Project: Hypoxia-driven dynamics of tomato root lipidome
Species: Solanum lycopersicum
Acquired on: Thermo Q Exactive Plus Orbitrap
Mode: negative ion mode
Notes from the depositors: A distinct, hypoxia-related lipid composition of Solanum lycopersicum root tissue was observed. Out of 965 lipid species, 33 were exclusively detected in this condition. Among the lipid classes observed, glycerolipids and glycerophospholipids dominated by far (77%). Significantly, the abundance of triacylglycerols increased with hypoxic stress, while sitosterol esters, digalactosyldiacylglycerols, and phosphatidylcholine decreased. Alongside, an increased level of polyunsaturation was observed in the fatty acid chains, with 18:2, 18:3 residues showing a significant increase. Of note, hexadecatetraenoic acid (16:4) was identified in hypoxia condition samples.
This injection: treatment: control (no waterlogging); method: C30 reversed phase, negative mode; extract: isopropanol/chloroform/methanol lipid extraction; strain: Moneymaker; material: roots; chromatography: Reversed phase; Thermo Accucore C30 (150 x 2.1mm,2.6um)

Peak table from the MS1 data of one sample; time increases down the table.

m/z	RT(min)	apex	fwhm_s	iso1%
410.1400	1.23	6.0e4	16	-
163.8963	1.25	3.1e5	10	-
163.8392	1.25	3.0e5	6	-
165.8363	1.25	2.6e5	6	-
279.1634	1.25	2.4e5	10	-
170.8322	1.25	2.2e5	6	-
277.8744	1.25	2.2e5	10	-
554.1700	1.25	1.5e5	6	-
172.8290	1.25	1.2e5	6	-
165.8934	1.25	1.0e5	10	-
215.8680	1.25	9.3e4	6	-
279.8716	1.25	7.9e4	6	-
132.8665	1.25	6.5e4	6	-
217.8650	1.25	6.2e4	6	-
115.8799	1.25	5.9e4	10	-
329.8458	1.25	5.5e4	6	-
481.2021	1.33	7.8e4	8	-
416.0237	1.33	6.5e4	17	-
115.9159	1.33	6.0e4	6	-
144.9163	1.36	1.0e5	13	-
532.3062	1.41	2.6e5	9	-
315.2538	1.41	1.2e5	9	-
576.3613	1.41	1.2e5	8	-
366.0736	1.41	9.9e4	13	-
350.0463	1.44	4.6e5	17	23
353.2003	1.44	2.2e5	9	20
265.2913	1.44	1.8e5	11	-
410.0708	1.44	1.7e5	14	-
305.0485	1.44	1.7e5	17	-
146.9223	1.44	1.4e5	22	-
258.0566	1.44	1.2e5	17	-
524.0480	1.44	1.1e5	11	34
379.1406	1.44	9.1e4	9	-
630.2202	1.44	8.3e4	9	52
286.0515	1.44	8.0e4	16	-
229.1804	1.44	7.3e4	21	-
257.0486	1.46	4.5e5	17	12
507.2723	1.46	8.6e4	6	-
115.9149	1.49	9.5e4	25	-
117.9177	1.54	4.4e5	13	-
